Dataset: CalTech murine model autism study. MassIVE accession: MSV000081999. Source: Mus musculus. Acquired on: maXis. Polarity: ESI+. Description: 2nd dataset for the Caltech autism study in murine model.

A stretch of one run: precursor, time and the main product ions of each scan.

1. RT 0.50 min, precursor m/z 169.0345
[169.0324,1000]; [141.0481,128]; [150.0550,105]; [120.0816,64]; [152.0090,48]; [160.0325,45]; [143.0015,41]; [122.0903,40]; [133.0191,40]; [142.0461,40]

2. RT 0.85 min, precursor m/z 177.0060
[98.9734,1000]; [160.0746,862]; [158.9964,447]; [116.9855,421]; [177.0058,391]; [121.8616,159]; [130.0498,159]; [134.9961,126]; [118.9412,88]; [79.0012,85]

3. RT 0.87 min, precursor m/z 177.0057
[160.0750,1000]; [98.9742,757]; [177.0090,451]; [158.9948,429]; [135.0328,155]; [131.0254,133]; [133.0649,133]; [155.9743,124]; [159.9418,124]; [116.9855,111]

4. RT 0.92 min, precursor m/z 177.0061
[98.9743,1000]; [160.0757,646]; [161.0769,229]; [116.9865,197]; [143.0764,110]; [159.0026,110]; [140.9557,90]; [161.0128,81]; [133.9713,78]; [136.9518,75]

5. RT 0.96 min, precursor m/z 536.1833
[268.1041,1000]; [137.0449,921]; [136.0606,632]; [269.1018,78]; [222.0396,69]; [369.1072,67]; [387.1153,65]; [270.0969,61]; [120.0829,44]; [137.0176,43]

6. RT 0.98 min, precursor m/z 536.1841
[268.1027,1000]; [137.0440,907]; [136.0594,493]; [269.0901,151]; [369.1140,88]; [138.0477,87]; [270.1014,53]; [446.4930,41]; [231.0831,37]; [283.0292,37]

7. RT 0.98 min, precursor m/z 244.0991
[120.0795,1000]; [166.0845,946]; [132.0630,314]; [204.9821,179]; [174.9890,154]; [218.0426,150]; [98.9745,136]; [176.9829,125]; [201.9802,121]; [158.9735,114]

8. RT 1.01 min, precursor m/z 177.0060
[160.0753,1000]; [177.0048,229]; [98.9738,161]; [158.9975,109]; [116.9842,64]; [135.0036,62]; [161.0533,41]; [125.9618,36]; [144.9598,36]; [143.9558,33]

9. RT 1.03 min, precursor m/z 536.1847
[137.0439,1000]; [268.1021,884]; [136.0611,468]; [269.0876,198]; [369.1136,79]; [268.0451,31]; [138.0461,27]; [240.0574,23]; [219.9872,22]; [359.0534,21]

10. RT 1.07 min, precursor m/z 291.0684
[159.0252,1000]; [185.0559,140]; [289.1040,94]; [98.9762,86]; [160.0293,86]; [166.0797,86]; [207.0115,84]; [194.9428,78]; [139.0452,70]; [177.0847,70]

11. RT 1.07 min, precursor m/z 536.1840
[268.1033,1000]; [137.0445,936]; [136.0605,611]; [269.0937,187]; [138.0472,124]; [369.1042,55]; [270.0928,54]; [370.1105,25]

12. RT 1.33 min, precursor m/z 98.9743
[98.9748,1000]; [97.9653,38]

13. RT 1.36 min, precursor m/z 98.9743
[98.9747,1000]; [97.9677,46]

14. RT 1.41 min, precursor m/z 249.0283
[189.0063,1000]; [207.0125,556]; [98.9763,325]; [225.0321,140]; [227.0377,136]; [160.0293,129]; [204.0885,119]; [214.0125,119]; [137.0509,112]; [174.9639,112]

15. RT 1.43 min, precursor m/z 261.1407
[158.9946,1000]; [98.9745,728]; [177.0074,572]; [243.1319,569]; [195.0203,382]; [219.0186,265]; [244.1327,208]; [116.9846,201]; [245.2232,201]; [140.0037,180]

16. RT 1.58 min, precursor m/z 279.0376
[98.9733,1000]; [158.9971,725]; [195.0176,368]; [207.0185,361]; [189.0062,297]; [176.9982,178]; [237.0365,178]; [235.0449,126]; [255.0161,119]; [220.0126,115]

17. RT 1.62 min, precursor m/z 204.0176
[158.9734,1000]; [98.9737,495]; [177.0043,391]; [176.9852,288]; [116.9847,187]; [132.9605,181]; [150.9621,157]; [180.9993,144]; [158.0089,127]; [131.9641,124]

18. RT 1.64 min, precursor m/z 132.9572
[132.9563,1000]; [86.0955,387]; [121.0149,192]; [114.9455,162]; [98.9711,119]; [88.0159,106]; [87.0823,98]; [121.9943,98]

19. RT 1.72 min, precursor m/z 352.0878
[112.0495,1000]; [97.0280,213]; [185.0326,146]; [268.9675,146]; [259.0111,122]; [167.0092,118]; [202.0150,118]; [223.9987,110]; [261.9501,110]; [190.8706,106]

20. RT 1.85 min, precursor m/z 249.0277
[207.0145,1000]; [98.9742,268]; [189.0072,200]; [180.0850,154]; [205.1219,139]; [225.0224,139]; [128.9895,136]; [157.0357,114]; [112.0473,107]; [164.9792,107]

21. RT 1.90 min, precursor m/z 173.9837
[155.9753,1000]; [132.9565,923]; [173.9807,722]; [150.9662,506]; [128.9872,313]; [131.9750,259]; [156.9725,193]; [100.9950,135]; [119.0001,124]; [131.9312,116]

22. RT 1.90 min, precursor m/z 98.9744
[98.9741,1000]; [81.9606,46]

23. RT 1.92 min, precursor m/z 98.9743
[98.9739,1000]; [87.0033,81]

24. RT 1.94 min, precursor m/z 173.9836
[155.9723,1000]; [173.9821,892]; [132.9565,874]; [128.0184,287]; [111.9838,280]; [150.9635,227]; [84.9589,182]; [156.9551,178]; [128.9823,157]; [142.9520,154]

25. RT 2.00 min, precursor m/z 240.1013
[240.1000,1000]; [139.9985,113]; [139.1080,53]; [198.9860,49]; [235.9435,46]; [158.9943,44]; [201.0725,44]; [164.9665,43]; [98.9737,41]; [139.9615,41]

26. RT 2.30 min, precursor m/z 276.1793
[276.1825,1000]; [155.9764,420]; [173.9785,245]; [177.0090,241]; [85.0263,226]; [98.9726,226]; [195.0190,195]; [237.0273,191]; [130.9792,156]; [235.0003,136]

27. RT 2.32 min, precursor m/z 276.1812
[98.9755,1000]; [219.0158,955]; [189.0043,940]; [177.0040,866]; [174.9803,701]; [116.9967,582]; [144.1026,522]; [231.9996,492]; [184.0679,477]; [260.0527,477]

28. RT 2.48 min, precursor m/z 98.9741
[98.9745,1000]; [86.9856,81]

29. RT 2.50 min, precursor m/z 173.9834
[173.9857,1000]; [132.9570,758]; [155.9742,568]; [150.9678,467]; [128.9843,295]; [165.0090,249]; [86.0045,186]; [131.9244,172]; [128.0166,151]; [146.9933,137]

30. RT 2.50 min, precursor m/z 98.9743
[98.9743,1000]; [98.6666,25]

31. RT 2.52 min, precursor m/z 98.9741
[98.9746,1000]; [96.5283,60]

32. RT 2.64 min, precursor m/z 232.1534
[232.1498,1000]; [85.0272,418]; [144.9609,135]; [119.0213,84]; [130.9582,60]; [215.0487,58]; [162.9857,56]; [175.0177,56]; [159.1061,54]; [189.0373,54]

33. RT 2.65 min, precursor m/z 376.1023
[136.0605,1000]; [376.1041,830]; [242.9895,249]; [216.1085,148]; [216.0593,144]; [354.9318,140]; [266.9390,135]; [188.0703,122]; [204.0814,122]; [136.0286,118]

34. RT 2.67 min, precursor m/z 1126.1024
[205.0949,1000]; [188.0694,646]; [922.0120,352]; [206.0967,108]; [923.0256,69]; [189.0706,57]; [210.9495,33]; [607.2531,30]; [209.0711,23]; [144.0878,22]

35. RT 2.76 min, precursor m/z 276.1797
[276.1784,1000]; [85.0272,291]; [207.0184,179]; [98.9729,142]; [199.0957,126]; [155.9722,119]; [144.0972,113]; [173.9829,103]; [274.1630,101]; [132.9571,99]

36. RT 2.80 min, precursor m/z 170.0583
[170.0569,1000]; [130.9876,110]; [141.0416,110]; [159.0542,104]; [160.9809,94]; [165.0013,94]; [91.0349,82]; [77.0373,76]; [140.9598,76]; [162.9668,76]

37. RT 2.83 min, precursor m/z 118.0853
[118.0841,1000]; [98.9746,320]

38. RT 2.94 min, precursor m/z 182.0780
[141.9583,1000]; [98.9744,401]; [182.0784,346]; [97.9671,207]; [140.0017,195]; [179.0360,173]; [159.9641,161]; [145.0108,134]; [163.0165,128]; [152.0244,122]

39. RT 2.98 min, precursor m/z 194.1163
[194.1133,1000]; [135.0423,995]; [153.9774,614]; [171.9906,354]; [140.9567,214]; [121.0262,153]; [150.9654,140]; [132.9581,116]; [150.0524,116]; [175.0128,102]

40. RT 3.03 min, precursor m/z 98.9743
[98.9729,1000]; [98.5085,193]; [97.9890,80]

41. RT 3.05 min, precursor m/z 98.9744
[98.9752,1000]; [87.0017,349]; [82.9952,89]; [89.5027,89]

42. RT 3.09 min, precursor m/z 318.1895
[318.1912,1000]; [189.1245,160]; [316.1807,147]; [279.0360,130]; [157.0930,120]; [204.1075,120]; [261.9427,120]; [313.8608,120]; [122.0823,117]; [259.0595,117]

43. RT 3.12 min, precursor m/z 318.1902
[318.1904,1000]; [84.0428,114]; [292.1867,67]; [187.0677,64]; [306.1886,57]; [115.0758,54]; [241.1046,53]; [289.1126,46]; [289.9704,44]; [310.1066,40]

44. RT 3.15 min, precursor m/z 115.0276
[110.9763,1000]; [90.9467,654]

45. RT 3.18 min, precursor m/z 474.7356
[474.7386,1000]; [185.1609,480]; [213.1589,443]; [129.1023,412]; [473.1231,248]; [466.2291,204]; [244.1356,189]; [300.1913,186]; [465.7258,180]; [455.1594,155]

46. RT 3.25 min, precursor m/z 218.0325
[177.0065,1000]; [98.9735,667]; [195.0256,571]; [155.9709,559]; [172.1319,559]; [116.9833,535]; [201.1009,512]; [161.0608,476]; [210.1487,345]; [141.0496,333]

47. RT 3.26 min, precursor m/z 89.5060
[87.0031,1000]; [77.9988,286]; [86.5043,169]; [77.0003,123]

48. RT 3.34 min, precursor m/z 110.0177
[87.0029,1000]; [82.9954,470]; [99.0149,255]; [99.9469,220]; [110.0191,185]; [77.9980,135]; [96.0148,120]; [99.0784,60]

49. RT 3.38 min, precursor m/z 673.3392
[217.1169,1000]; [673.3430,979]; [470.2530,235]; [218.1191,152]; [138.0547,122]; [649.4009,111]; [204.0829,106]; [127.0849,104]; [320.1197,91]; [136.0622,88]

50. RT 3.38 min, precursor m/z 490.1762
[490.1758,1000]; [488.2497,252]; [171.0552,231]; [136.0597,140]; [213.1208,129]; [298.0946,121]; [365.1523,121]; [377.0952,108]; [126.0382,106]; [313.1438,106]

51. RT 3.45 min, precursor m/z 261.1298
[261.1299,1000]; [177.0030,273]; [195.0151,215]; [158.9894,198]; [116.9802,174]; [165.0917,171]; [129.0983,154]; [251.1042,147]; [240.0132,143]; [172.0072,136]

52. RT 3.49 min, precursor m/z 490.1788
[490.1786,1000]; [377.0988,188]; [129.0994,187]; [171.0572,165]; [290.1142,87]; [126.0365,82]; [177.0335,79]; [86.0942,72]; [365.1394,72]; [462.1863,66]

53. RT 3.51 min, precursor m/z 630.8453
[185.1597,1000]; [628.3157,929]; [558.2546,602]; [627.3196,561]; [169.0987,551]; [127.0812,531]; [132.0107,531]; [526.2115,500]; [528.3017,500]; [503.5480,490]

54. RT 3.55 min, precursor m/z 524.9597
[524.9561,1000]; [187.1436,264]; [129.1017,228]; [86.0976,59]; [303.2067,58]; [143.1162,58]; [136.0632,55]; [381.2098,53]; [523.2802,53]; [215.1381,52]

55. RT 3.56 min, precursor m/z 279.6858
[279.6888,1000]; [120.0795,113]; [136.0757,79]; [242.7814,63]; [168.0702,60]; [174.9702,58]; [246.0424,58]; [84.0410,56]; [201.1186,56]; [257.1786,56]

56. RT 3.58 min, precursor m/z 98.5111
[98.5115,1000]; [87.0051,853]

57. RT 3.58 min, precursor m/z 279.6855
[206.1463,1000]; [237.0296,862]; [98.9717,776]; [260.0583,707]; [95.0621,690]; [151.0901,673]; [170.0802,604]; [239.0933,604]; [158.9913,569]; [146.0591,552]

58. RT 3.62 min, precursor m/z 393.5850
[136.0604,1000]; [348.0662,587]; [243.0845,189]; [172.0867,85]; [137.0586,75]; [359.1311,69]; [384.1665,56]; [341.1192,49]; [323.1128,47]; [360.1390,47]

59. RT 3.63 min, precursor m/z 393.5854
[136.0612,1000]; [348.0694,561]; [243.0874,165]; [341.1219,67]; [391.2150,67]; [349.0743,63]; [181.0937,57]; [359.1343,56]; [86.0947,53]; [187.0844,43]

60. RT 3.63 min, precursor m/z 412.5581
[136.0606,1000]; [348.0688,508]; [86.0950,204]; [129.1048,136]; [228.1376,132]; [397.0139,121]; [137.0634,119]; [215.1332,119]; [130.0501,97]; [201.1176,97]
